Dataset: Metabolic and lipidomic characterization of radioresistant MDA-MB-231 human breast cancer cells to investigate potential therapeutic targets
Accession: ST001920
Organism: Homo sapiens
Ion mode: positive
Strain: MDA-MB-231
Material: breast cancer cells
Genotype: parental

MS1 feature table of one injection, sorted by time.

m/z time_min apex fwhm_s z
706.5 0.95 2.9e4 6 1
897.0 0.95 2.6e4 7 -
844.0 0.95 1.8e4 5 -
750.4 0.95 1.8e4 4 -
610.2 0.95 3.2e4 8 -
808.8 0.95 2.7e4 3 -
1168.4 0.95 2.2e4 12 1
1044.3 0.95 1.9e4 2 -
984.8 0.96 2.7e4 2 1
585.2 0.96 2.5e4 8 -
986.4 0.96 2.3e4 7 -
794.5 0.96 1.9e4 5 -
592.1 0.96 1.9e4 3 -
756.6 0.96 1.8e4 4 -
1056.8 0.96 1.9e4 6 -
627.8 0.96 1.8e4 5 -
752.4 0.96 1.6e4 2 -
1033.2 0.96 1.6e4 2 -
789.9 0.96 2.7e4 1 -
796.5 0.96 2.4e4 7 -
596.1 0.96 2.2e4 4 1
824.2 0.96 1.9e4 8 -
611.0 0.96 3.4e4 2 -
808.4 0.96 2.4e4 1 -
508.7 0.96 2.3e4 10 -
748.5 0.96 1.9e4 2 -
841.0 0.96 1.8e4 5 -
1044.1 0.96 1.7e4 5 -
522.4 0.96 1.7e4 8 -
584.9 0.96 2.4e4 4 -
720.1 0.97 3.2e4 1 -
718.6 0.97 2.9e4 6 -
832.9 0.97 2.4e4 10 1
684.1 0.97 2.3e4 5 -
612.9 0.97 2.0e4 7 -
565.3 0.97 1.9e4 4 -
610.9 0.97 2.9e4 13 -
805.2 0.97 2.5e4 8 1
612.2 0.97 2.3e4 2 -
615.2 0.97 1.9e4 1 -
627.3 0.97 1.7e4 4 -
826.6 0.97 1.7e4 1 1
594.5 0.97 3.4e4 8 -
896.5 0.97 2.5e4 3 -
768.5 0.97 2.5e4 3 1
1098.0 0.97 2.4e4 1 -
849.6 0.97 1.9e4 1 1
744.7 0.97 1.8e4 3 -
797.4 0.97 2.3e4 1 -
608.6 0.97 2.1e4 4 -
1039.5 0.97 1.9e4 1 1
809.1 0.97 1.8e4 2 -
791.5 0.97 2.3e4 4 -
1056.2 0.97 1.8e4 4 -
624.9 0.97 1.8e4 11 -
677.1 0.97 1.8e4 7 -
593.0 0.98 2.4e4 7 -
687.5 0.98 2.0e4 16 -
1042.0 0.98 1.9e4 5 -
766.3 0.98 1.8e4 2 -
960.5 0.98 1.7e4 1 -
763.3 0.98 1.6e4 2 -
820.6 0.98 3.4e4 1 -
532.1 0.98 3.3e4 4 -
782.5 0.98 3.2e4 3 -
798.8 0.98 2.5e4 3 -
704.7 0.98 2.4e4 1 -
772.6 0.98 2.0e4 8 -
677.0 0.98 1.8e4 1 -
745.6 0.98 1.8e4 2 -
641.2 0.98 1.7e4 4 -
797.8 0.98 2.2e4 1 -
1072.4 0.98 1.8e4 10 -
833.0 0.98 2.4e4 8 -
775.0 0.98 2.3e4 5 -
791.0 0.98 2.0e4 6 -
594.2 0.98 1.9e4 0 -
794.5 0.98 1.9e4 3 -
600.4 0.98 1.6e4 2 -
808.3 0.98 2.9e4 2 -
746.3 0.98 2.4e4 1 -
774.4 0.98 2.0e4 3 -
680.1 0.98 1.8e4 5 1
504.6 0.98 1.7e4 1 -
825.0 0.98 1.7e4 8 -
842.8 0.98 1.6e4 6 -
733.7 0.99 3.1e4 4 -
627.2 0.99 2.0e4 1 1
680.2 0.99 1.8e4 6 1
1168.0 0.99 1.8e4 2 -
1069.8 0.99 1.8e4 6 -
599.5 0.99 1.7e4 1 -
985.1 0.99 2.8e4 1 1
824.6 0.99 2.0e4 8 -
747.4 0.99 2.0e4 3 -
775.5 0.99 1.8e4 6 -
841.1 0.99 1.7e4 2 -
598.5 0.99 1.6e4 3 -
817.1 0.99 3.4e4 9 -
815.1 0.99 3.3e4 12 -
575.7 0.99 1.7e4 6 -
703.5 0.99 2.4e4 3 -
1036.4 0.99 2.4e4 3 -
608.6 0.99 1.8e4 1 -
562.8 0.99 3.3e4 2 -
808.6 0.99 2.5e4 9 -
671.3 0.99 1.8e4 7 -
895.9 1.00 2.2e4 1 1
1014.7 1.00 2.2e4 4 -
773.7 1.00 1.9e4 2 -
642.2 1.00 1.6e4 5 -
748.5 1.00 2.2e4 3 -
575.9 1.00 2.2e4 7 -
1071.8 1.00 2.0e4 3 -
1008.3 1.00 2.0e4 4 -
537.4 1.00 1.8e4 3 -
1034.4 1.00 1.7e4 5 -
1043.2 1.00 1.6e4 5 1
734.2 1.00 2.4e4 1 1
774.8 1.00 2.1e4 11 -
768.7 1.00 2.1e4 1 1
814.2 1.00 2.0e4 9 -
504.5 1.00 1.8e4 6 -
705.6 1.00 1.7e4 3 -
707.5 1.00 1.7e4 7 -
1130.1 1.00 1.7e4 1 -
579.0 1.00 3.0e4 7 -
532.1 1.00 2.9e4 6 -
592.7 1.00 2.7e4 3 -
985.3 1.00 2.3e4 7 -
792.6 1.00 2.2e4 9 -
796.8 1.00 2.1e4 4 -
782.9 1.00 1.8e4 1 -
832.2 1.00 1.8e4 3 -
898.3 1.00 1.6e4 2 -
920.4 1.00 1.6e4 1 -
579.2 1.01 2.5e4 2 -
750.3 1.01 2.2e4 7 -
814.6 1.01 2.1e4 7 -
1034.7 1.01 2.0e4 3 -
625.1 1.01 1.9e4 7 -
533.2 1.01 1.7e4 3 -
609.7 1.01 2.4e4 14 -
749.5 1.01 1.8e4 3 -
688.2 1.01 1.7e4 5 -
811.6 1.01 2.9e4 2 1
810.2 1.01 2.0e4 1 -
799.5 1.01 1.9e4 4 -
1041.3 1.01 1.9e4 6 -
1037.6 1.01 1.9e4 6 -
687.3 1.01 1.9e4 11 -
835.4 1.01 1.7e4 4 -
1034.2 1.01 2.2e4 11 -
1071.8 1.01 2.0e4 5 -
735.6 1.01 1.9e4 1 -
670.9 1.01 1.6e4 3 -
789.6 1.01 2.9e4 1 -
1036.1 1.01 2.7e4 6 -
768.4 1.01 2.6e4 5 -
822.6 1.01 2.5e4 2 -
820.9 1.01 2.0e4 2 -
617.0 1.01 1.9e4 5 -
731.3 1.01 1.8e4 1 -
607.1 1.01 1.8e4 5 -
685.0 1.01 1.7e4 5 -
805.2 1.02 3.1e4 11 -
810.5 1.02 3.0e4 10 -
1037.3 1.02 2.9e4 1 -
721.1 1.02 1.9e4 6 -
591.6 1.02 1.8e4 3 -
797.3 1.02 2.0e4 5 -
735.5 1.02 2.0e4 5 -
612.1 1.02 2.6e4 5 -
704.4 1.02 2.2e4 5 -
719.8 1.02 2.2e4 2 -
896.4 1.02 2.2e4 2 -
684.1 1.02 2.1e4 4 -
585.2 1.02 2.1e4 6 -
776.3 1.02 1.9e4 6 -
607.6 1.02 1.9e4 4 -
812.2 1.02 1.7e4 6 -
564.2 1.02 3.0e4 4 -
1035.7 1.02 2.9e4 7 -
718.5 1.02 2.7e4 5 -
596.0 1.02 2.4e4 2 -
835.7 1.02 2.3e4 4 -
944.0 1.02 2.1e4 9 -
1118.0 1.02 1.8e4 1 -
776.5 1.02 1.7e4 8 -
824.3 1.02 1.7e4 3 -
613.0 1.02 1.7e4 4 -
594.1 1.02 2.6e4 3 -
685.2 1.02 2.2e4 4 -
834.9 1.02 2.1e4 17 -
600.3 1.02 1.8e4 2 -
705.0 1.02 1.6e4 4 -
734.8 1.03 2.9e4 1 -
811.6 1.03 2.3e4 9 -
1168.4 1.03 2.1e4 2 -
809.5 1.03 2.0e4 12 -
